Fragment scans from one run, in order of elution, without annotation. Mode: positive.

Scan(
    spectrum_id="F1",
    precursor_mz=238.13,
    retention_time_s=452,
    mz=[64.927,117.055,173.868,191.878,214.895],
    y=[57,19,5,100,52]
)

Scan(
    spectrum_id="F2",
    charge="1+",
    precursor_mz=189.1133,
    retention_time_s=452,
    mz=[64.927,66.034,107.060,123.965,148.087,189.113],
    y=[8,36,100,6,36,74]
)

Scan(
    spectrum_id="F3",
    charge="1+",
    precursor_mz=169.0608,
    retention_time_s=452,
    mz=[54.034,81.045,84.044,95.060,96.068,97.076,123.055,125.071,169.060],
    y=[7,4,4,18,11,18,100,18,23]
)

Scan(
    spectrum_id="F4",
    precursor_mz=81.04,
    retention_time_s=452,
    mz=[53.998,54.034],
    y=[30,100]
)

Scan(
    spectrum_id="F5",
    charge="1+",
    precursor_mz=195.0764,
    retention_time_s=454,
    mz=[65.039,92.050,120.044],
    y=[19,31,100]
)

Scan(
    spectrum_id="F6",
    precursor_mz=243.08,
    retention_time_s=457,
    mz=[56.896,115.037,127.060,138.091,147.043,151.036,153.035,233.772,243.082],
    y=[5,13,6,15,6,8,10,7,100]
)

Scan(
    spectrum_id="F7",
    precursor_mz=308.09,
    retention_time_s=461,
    mz=[85.029,98.984,147.080,176.043,249.113],
    y=[48,100,6,76,5]
)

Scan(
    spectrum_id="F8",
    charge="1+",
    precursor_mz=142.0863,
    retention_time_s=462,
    mz=[56.050,68.049,96.081,142.087],
    y=[5,73,60,100]
)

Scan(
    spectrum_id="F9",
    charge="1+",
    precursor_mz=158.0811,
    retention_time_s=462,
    mz=[69.034,70.065,98.060,140.071,158.081],
    y=[10,24,100,35,7]
)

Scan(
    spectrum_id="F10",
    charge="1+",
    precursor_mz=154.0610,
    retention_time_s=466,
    mz=[68.013,69.045,95.024,112.050,126.054,136.050,154.061],
    y=[42,10,53,100,4,28,78]
)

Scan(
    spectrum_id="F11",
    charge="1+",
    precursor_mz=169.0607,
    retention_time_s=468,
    mz=[54.034,81.045,84.045,95.060,96.069,97.076,123.055,125.071,169.060],
    y=[7,6,5,21,19,35,100,34,30]
)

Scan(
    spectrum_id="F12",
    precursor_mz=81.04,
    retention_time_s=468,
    mz=[53.998,54.034],
    y=[40,100]
)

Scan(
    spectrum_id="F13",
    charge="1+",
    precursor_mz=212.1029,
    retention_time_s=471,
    mz=[56.050,58.065,68.050,72.081,81.045,83.060,90.091,96.069,97.076,109.076,121.966,123.011,123.964,124.087,144.982,151.061,166.097,169.060,170.093,180.088,194.093],
    y=[7,8,6,7,5,24,4,7,7,17,7,8,4,100,5,12,25,5,19,8,5]
)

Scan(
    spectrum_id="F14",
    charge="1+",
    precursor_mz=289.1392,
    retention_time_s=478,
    mz=[80.049,82.065,108.044,125.071,257.114],
    y=[11,11,20,100,10]
)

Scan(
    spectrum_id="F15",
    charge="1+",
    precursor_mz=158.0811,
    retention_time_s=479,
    mz=[69.034,70.065,98.060,140.070],
    y=[10,32,100,31]
)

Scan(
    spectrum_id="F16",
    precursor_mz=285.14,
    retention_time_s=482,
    mz=[60.939,110.036,151.062,152.066,153.067],
    y=[5,25,100,37,42]
)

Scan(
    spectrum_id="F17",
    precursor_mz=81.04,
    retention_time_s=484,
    mz=[53.998,54.034],
    y=[39,100]
)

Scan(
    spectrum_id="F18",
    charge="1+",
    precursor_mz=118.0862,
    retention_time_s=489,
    mz=[56.050,57.034,58.066,59.073,72.080,74.045,82.065,86.060,93.120,100.076,100.935,104.070,118.086],
    y=[10,8,34,11,14,5,37,7,7,47,7,8,100]
)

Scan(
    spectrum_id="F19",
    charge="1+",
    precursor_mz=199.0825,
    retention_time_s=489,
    mz=[53.002,55.054,69.070,70.065,83.085,84.055,110.035,111.116,112.076,139.038,156.065,171.088],
    y=[9,18,100,55,4,12,11,70,21,11,71,88]
)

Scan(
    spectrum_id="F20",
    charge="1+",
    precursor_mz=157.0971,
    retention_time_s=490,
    mz=[55.018,70.065,75.949,81.045,82.053,83.060,95.060,98.060,112.076,113.107,114.091,115.087,116.071,139.086,157.098],
    y=[9,69,7,100,10,17,32,17,7,86,14,30,100,93,83]
)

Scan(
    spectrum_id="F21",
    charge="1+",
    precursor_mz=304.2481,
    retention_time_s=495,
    mz=[53.002,55.054,69.070,111.116,199.168],
    y=[5,12,72,100,12]
)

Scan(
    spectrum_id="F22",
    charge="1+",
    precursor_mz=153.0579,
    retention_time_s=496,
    mz=[53.003,65.005,71.049,106.144,135.047,135.056],
    y=[11,10,100,5,51,7]
)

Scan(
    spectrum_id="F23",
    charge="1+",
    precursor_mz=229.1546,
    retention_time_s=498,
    mz=[58.065,60.081,68.049,70.065,96.081,114.056,142.087,229.153],
    y=[10,5,3,64,6,5,26,100]
)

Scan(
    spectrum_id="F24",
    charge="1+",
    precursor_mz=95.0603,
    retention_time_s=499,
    mz=[53.998,54.034,68.050,95.060],
    y=[84,62,17,100]
)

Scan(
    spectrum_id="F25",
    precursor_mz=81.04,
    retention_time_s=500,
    mz=[53.998,54.034],
    y=[31,100]
)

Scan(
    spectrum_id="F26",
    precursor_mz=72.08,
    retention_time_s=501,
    mz=[51.166,51.553,55.054,56.050,57.058,72.081],
    y=[1,1,20,2,12,100]
)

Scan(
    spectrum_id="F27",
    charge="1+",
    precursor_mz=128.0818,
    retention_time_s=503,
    mz=[55.055,57.045,82.065,86.060,86.096,105.072,111.055,128.082],
    y=[2,41,15,35,2,2,2,100]
)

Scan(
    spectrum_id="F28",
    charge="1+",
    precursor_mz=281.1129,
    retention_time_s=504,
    mz=[53.039,56.050,83.060,84.044,107.049,129.066,130.050,131.049,147.077,152.071,240.024],
    y=[4,6,10,93,76,10,100,10,4,12,13]
)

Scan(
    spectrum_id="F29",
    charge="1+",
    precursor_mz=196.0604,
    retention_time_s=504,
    mz=[65.039,98.984,100.075,111.044,120.044,121.028,151.061,169.133],
    y=[26,4,18,4,8,100,8,14]
)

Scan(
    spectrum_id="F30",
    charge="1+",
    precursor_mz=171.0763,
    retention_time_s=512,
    mz=[68.050,81.045,95.060,96.068,97.076,125.071,125.108,171.075],
    y=[5,4,39,89,16,48,23,100]
)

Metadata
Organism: Homo sapiens
Acquired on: Q Exactive
Run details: method: pHILIC, Q Exactive, positive mode MS/MS; extract: chloroform/methanol/water (1:3:1); clinical group: resistant hypertension patients; smoking: NonSmoker; material: urine
Data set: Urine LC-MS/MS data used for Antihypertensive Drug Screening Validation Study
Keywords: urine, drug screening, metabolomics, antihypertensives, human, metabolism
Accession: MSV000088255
